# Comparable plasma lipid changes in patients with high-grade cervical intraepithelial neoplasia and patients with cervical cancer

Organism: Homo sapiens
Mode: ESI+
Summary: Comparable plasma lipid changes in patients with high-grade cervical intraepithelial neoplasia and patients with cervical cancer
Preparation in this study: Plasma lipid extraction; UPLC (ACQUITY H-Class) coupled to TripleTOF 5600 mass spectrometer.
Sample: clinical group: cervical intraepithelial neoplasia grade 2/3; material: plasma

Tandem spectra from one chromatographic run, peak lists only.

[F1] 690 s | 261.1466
strong (>30%): 244.1372 244.1196 226.1917 219.0811 201.9729 200.9642 200.0658 185.1408 177.0812 172.9448 169.1108 159.0298 131.1043 127.0752 71.0856

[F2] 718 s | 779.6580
strong (>30%): 779.6567 721.6142 721.5952 721.5838 721.5724

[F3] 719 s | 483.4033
strong (>30%): 483.4034 483.3972 474.8646
medium (5-30%): 474.8554 466.3805 466.3591 283.1877

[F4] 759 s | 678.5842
strong (>30%): 678.5936 678.5863 678.5789
medium (5-30%): 59.0613
weak (<5%): 636.5850 416.2362 60.0645 59.9780 59.0787

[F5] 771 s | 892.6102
strong (>30%): 892.6162 892.5993
medium (5-30%): 810.5978 807.6077

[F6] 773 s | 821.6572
strong (>30%): 821.6626 821.6505 763.6237 763.6120 763.6042 763.5964 763.5847 763.5729
medium (5-30%): 763.5651 762.6089

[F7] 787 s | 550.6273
strong (>30%): 550.6262
weak (<5%): 541.9313 533.8996 533.5112 533.4035 472.2500 463.0260 451.4640 445.3457 342.3376 249.1738 177.1147 88.1166

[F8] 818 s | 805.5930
strong (>30%): 805.6032 805.5952 805.5872
medium (5-30%): 799.6790 799.6511

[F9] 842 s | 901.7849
strong (>30%): 901.7961 901.7749 814.6985 814.6744 813.7068 813.6947 813.6866 813.6786 813.6665 813.6544

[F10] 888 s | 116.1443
strong (>30%): 116.1443
medium (5-30%): 74.0981
weak (<5%): 72.0822

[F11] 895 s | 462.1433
strong (>30%): 462.1476 462.1384 445.1278 445.1218 445.1159 445.1099 429.0827
medium (5-30%): 445.1010 429.0973 341.0211 341.0133 341.0029

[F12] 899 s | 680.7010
strong (>30%): 680.7102 680.6918
medium (5-30%): 663.4549 662.6400 662.6254 59.0654

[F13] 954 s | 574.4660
strong (>30%): 574.4714 574.4579
medium (5-30%): 557.4172 59.0700 59.0613

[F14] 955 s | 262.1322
strong (>30%): 262.1356 262.1333 262.1310 262.1287
medium (5-30%): 201.1000 199.0974 179.0283 177.0206 176.0819 160.9881 160.9487 160.0948 159.9983 149.0234 149.0148 129.0092 80.9485 59.0655

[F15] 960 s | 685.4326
strong (>30%): 685.5904 685.5682 685.5608 685.4165 685.2242 685.2131 685.2020 685.1946 685.1872
medium (5-30%): 685.6385 685.5423 685.4313 685.4240 685.1724

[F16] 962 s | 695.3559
strong (>30%): 695.3945 695.3834 695.3722 695.3647 695.3573 695.3461
medium (5-30%): 695.5846 695.5436 695.5138 695.4989 695.3275 695.2939 695.1263 695.0816
weak (<5%): 695.7672 695.6889

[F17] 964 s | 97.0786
strong (>30%): 97.0815 97.0801 97.0788 97.0774 97.0760 97.0746
medium (5-30%): 95.0748 82.0569 82.0505 81.0604 80.0535 79.0755 56.0579 56.0537 55.0732 55.0532

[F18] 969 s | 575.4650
strong (>30%): 575.4684 575.4582
medium (5-30%): 59.0645 59.0602

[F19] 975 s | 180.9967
strong (>30%): 180.9940 163.9958 163.9705 139.9955 139.9921 139.9687 122.9769 122.9706 122.9659

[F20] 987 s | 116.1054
strong (>30%): 74.0981
medium (5-30%): 72.0810

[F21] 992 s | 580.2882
strong (>30%): 580.2910 580.2841 302.1491 302.1442 302.1393 301.1455 301.1357
medium (5-30%): 302.1565 302.1319 301.1283

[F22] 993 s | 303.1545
strong (>30%): 303.1520
medium (5-30%): 244.9917 181.0167 59.0621

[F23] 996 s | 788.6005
strong (>30%): 788.6826 788.6667 788.6588 788.6429 788.6310 788.6191 788.6111 788.5992 788.5834 788.5715
medium (5-30%): 788.9405 788.8730 788.7739 788.7064 788.6905 788.5556 788.4683 788.2501

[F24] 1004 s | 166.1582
strong (>30%): 149.1337 124.9415 124.9368 123.9532 121.9760 107.9690 80.9535 80.9510 80.9471

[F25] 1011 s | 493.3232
strong (>30%): 435.2747 435.2599 435.2541
medium (5-30%): 493.3221 435.2894 102.1292

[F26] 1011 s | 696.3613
strong (>30%): 696.4049 696.3863 696.3751 696.3676 696.3527 696.3340
medium (5-30%): 696.6920 696.5615 696.4795 696.4534 696.3975 696.3266 696.3154 696.1700 696.1253 696.0843

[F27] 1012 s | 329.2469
strong (>30%): 329.2428 252.9998 252.9886 250.9991 176.9884 174.9866 98.9868 98.9840

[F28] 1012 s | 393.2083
strong (>30%): 393.2069
medium (5-30%): 168.0429 151.0258 150.0221 149.0253 59.0634

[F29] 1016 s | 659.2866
strong (>30%): 659.2953 659.2844 659.2771 650.9704

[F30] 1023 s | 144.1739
strong (>30%): 144.1770 144.1736
medium (5-30%): 102.0949 102.0892 101.1108 60.0489 60.0423 59.0665 55.0625

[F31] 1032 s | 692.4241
strong (>30%): 692.4204 414.2863 414.2805 414.2719 414.2661 414.2604 413.2803 413.2660
medium (5-30%): 413.2516 301.1330

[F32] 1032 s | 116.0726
strong (>30%): 74.0993
medium (5-30%): 72.0809

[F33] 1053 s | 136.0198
strong (>30%): 136.0235 136.0202 136.0169
weak (<5%): 119.0863 118.9753 116.0712 108.0835 107.0695 90.0659 90.0578 77.0519 77.0433 74.0762

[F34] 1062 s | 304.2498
strong (>30%): 304.2481 287.2294 287.2198 287.2150 287.1528 199.1673 199.1633 113.0605 111.1204

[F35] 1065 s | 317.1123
strong (>30%): 317.1152 317.1077
medium (5-30%): 300.2981
weak (<5%): 59.0698

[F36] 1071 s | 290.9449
strong (>30%): 290.9473 290.9425 233.0589 233.0525 233.0482 233.0438
medium (5-30%): 231.0444 179.0676 174.9677 173.0350 173.0276 104.9961 104.9889

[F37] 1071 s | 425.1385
strong (>30%): 425.1346
medium (5-30%): 366.9371 366.9263 364.9937 364.9776 364.9695 306.9246 304.9599

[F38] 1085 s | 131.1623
strong (>30%): 131.1651 131.1619
weak (<5%): 91.0567 89.1176 89.0723 88.1121 87.0530 75.0974 74.1016 73.0666 69.0298 67.0555 60.0434 58.0792

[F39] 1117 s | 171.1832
strong (>30%): 171.1856 112.0816 111.0905 102.1037 97.0621 93.0701 93.0592 84.0839 72.0499 58.0665

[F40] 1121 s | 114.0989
strong (>30%): 114.0961 79.0527
medium (5-30%): 96.0816 96.0802 86.1024 85.9360 79.0602 79.0552 72.0796 70.9802 70.0666 70.0382 70.0216 69.0720 67.0635 56.0524

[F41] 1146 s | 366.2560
strong (>30%): 366.2613 366.2505 88.1188 88.1149 88.1122 88.1082
medium (5-30%): 349.2632 308.1986 279.0886 223.1120

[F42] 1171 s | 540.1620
strong (>30%): 540.1673 540.1607 540.1541
medium (5-30%): 523.1393 523.1232 523.1135 507.0997 480.8931 283.0540
